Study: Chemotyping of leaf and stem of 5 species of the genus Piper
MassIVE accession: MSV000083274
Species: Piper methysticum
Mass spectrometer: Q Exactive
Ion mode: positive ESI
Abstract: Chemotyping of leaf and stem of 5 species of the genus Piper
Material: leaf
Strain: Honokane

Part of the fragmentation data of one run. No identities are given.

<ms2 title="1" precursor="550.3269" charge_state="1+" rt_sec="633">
<mass_to_charge>77.006 95.017 145.068 147.047 165.058 189.094 191.074 235.100 497.279 550.327</mass_to_charge>
<I>15 27 22 100 6 10 28 11 23 6</I>
</ms2>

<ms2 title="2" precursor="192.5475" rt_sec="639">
<mass_to_charge>56.966 103.055 107.960 131.049 132.053 143.997 151.950 162.008 169.974 190.003</mass_to_charge>
<I>8 13 12 100 6 10 5 11 6 21</I>
</ms2>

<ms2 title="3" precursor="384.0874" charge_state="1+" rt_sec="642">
<mass_to_charge>110.976 128.986 223.028 241.039 258.044 276.055 294.065 320.045 338.055 343.061</mass_to_charge>
<I>15 15 22 8 33 100 28 37 37 6</I>
</ms2>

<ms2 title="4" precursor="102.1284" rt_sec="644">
<mass_to_charge>56.966 58.066 61.040 70.013 74.097 79.019 85.029 88.024 97.029 102.128</mass_to_charge>
<I>100 3 5 19 9 87 3 39 2 83</I>
</ms2>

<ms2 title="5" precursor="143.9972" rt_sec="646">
<mass_to_charge>56.966 70.013 72.082 79.019 80.017 84.960 88.024 91.029 98.061 102.971</mass_to_charge>
<I>6 13 4 58 6 100 24 7 8 14</I>
</ms2>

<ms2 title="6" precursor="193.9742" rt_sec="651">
<mass_to_charge>58.066 59.050 108.961 130.017 135.044 141.971 142.978 152.947 170.959 170.973</mass_to_charge>
<I>20 39 28 31 45 22 19 37 39 100</I>
</ms2>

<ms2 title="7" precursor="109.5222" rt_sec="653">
<mass_to_charge>72.938 77.999 86.007 87.005 90.948 96.010</mass_to_charge>
<I>2 15 2 100 1 7</I>
</ms2>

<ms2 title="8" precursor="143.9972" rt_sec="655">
<mass_to_charge>56.966 70.013 79.019 80.017 84.960 88.024 91.028 98.061 102.971 120.981</mass_to_charge>
<I>7 16 65 8 100 26 10 7 17 5</I>
</ms2>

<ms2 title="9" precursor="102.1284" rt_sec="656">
<mass_to_charge>56.966 61.008 61.040 70.013 74.097 79.019 85.029 88.024 97.029 102.128</mass_to_charge>
<I>100 2 5 22 8 85 3 38 2 69</I>
</ms2>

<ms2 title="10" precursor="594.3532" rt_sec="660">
<mass_to_charge>77.006 95.017 145.068 147.047 165.058 189.094 191.074 235.100 541.304 594.352</mass_to_charge>
<I>15 29 21 100 6 9 28 12 18 5</I>
</ms2>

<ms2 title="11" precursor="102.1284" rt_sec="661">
<mass_to_charge>56.966 58.066 61.008 61.040 70.013 74.097 79.019 85.029 88.024 102.128</mass_to_charge>
<I>100 2 3 6 18 9 87 3 42 81</I>
</ms2>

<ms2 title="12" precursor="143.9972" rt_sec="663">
<mass_to_charge>56.966 70.013 79.019 80.017 84.960 88.024 91.028 98.061 102.971 120.981</mass_to_charge>
<I>6 11 54 6 100 25 8 7 16 4</I>
</ms2>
